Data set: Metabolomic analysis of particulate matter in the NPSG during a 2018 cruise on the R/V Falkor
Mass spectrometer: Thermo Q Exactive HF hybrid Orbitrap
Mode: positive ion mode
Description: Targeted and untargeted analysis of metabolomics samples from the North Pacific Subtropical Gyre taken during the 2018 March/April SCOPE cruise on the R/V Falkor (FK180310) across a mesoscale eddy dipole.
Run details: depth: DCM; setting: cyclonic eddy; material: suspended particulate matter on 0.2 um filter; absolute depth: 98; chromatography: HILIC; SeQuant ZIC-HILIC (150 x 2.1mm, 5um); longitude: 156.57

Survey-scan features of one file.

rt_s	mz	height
357	269.088	3.5e5
359	141.031	4.4e5
360	76.076	3.2e7
360	193.155	5.3e6
360	87.092	5.1e6
360	176.140	2.3e6
360	111.092	9.5e5
360	115.076	6.8e5
360	97.077	5.8e5
360	98.072	5.3e5
360	113.108	5.1e5
360	75.056	4.7e5
360	89.072	4.7e5
360	129.102	4.6e5
360	127.087	4.3e5
360	140.082	3.1e5
362	139.143	4.7e5
363	97.065	1.3e6
368	312.041	1.1e6
368	205.097	4.3e5
369	123.081	2.6e6
369	188.071	5.0e5
371	127.076	3.0e5
373	160.097	2.0e6
373	100.076	9.2e5
380	138.055	2.0e7
383	123.100	3.5e5
387	112.051	1.6e6
387	175.108	1.5e6
388	158.081	6.9e5
388	244.093	6.1e5
390	76.076	6.0e6
390	181.012	1.7e6
390	87.092	1.2e6
390	101.071	4.0e5
390	97.077	3.8e5
395	185.092	8.8e5
397	170.118	9.6e5
397	209.085	3.1e5
398	139.050	3.5e5
401	153.054	9.8e5
401	135.030	5.3e5
402	152.057	5.0e7
402	155.054	9.8e6
402	162.113	9.3e6
402	174.039	5.2e6
402	325.088	1.6e6
402	169.086	1.2e6
402	627.187	8.4e5
402	213.109	7.4e5
402	630.185	6.2e5
402	328.086	6.2e5
402	176.092	3.4e5
402	303.106	3.2e5
402	160.133	3.0e5
403	168.066	5.7e5
405	177.036	1.0e6
408	236.149	9.7e5
408	146.118	8.5e5
409	148.097	5.2e6
409	104.071	1.3e6
410	62.061	4.1e6
412	180.102	2.2e6
416	121.032	1.6e7
416	173.092	1.6e6
416	168.069	6.7e5
417	160.097	7.6e6
417	165.058	1.9e6
417	147.048	1.1e6
417	125.038	4.7e5
418	143.082	5.2e6
418	164.067	1.6e6
418	171.113	8.6e5
419	166.086	6.8e5
419	72.081	5.7e5
419	139.018	4.3e5
422	126.137	1.1e6
422	130.086	3.1e5
425	80.132	4.6e5
428	122.081	2.5e6
431	160.133	3.3e5
437	155.082	2.2e7
445	194.118	3.4e5
446	116.071	1.3e7
446	158.118	5.5e5
446	366.051	3.4e5
447	122.109	1.3e6
448	70.066	1.3e6
451	123.115	5.4e6
451	227.980	5.1e5
451	77.110	4.7e5
451	176.128	4.1e5
454	143.082	4.5e6
454	121.101	5.4e5
454	225.983	4.0e5
461	144.102	5.0e6
461	182.081	5.4e5
464	97.992	3.2e5
465	123.041	3.2e6
465	141.051	5.2e5
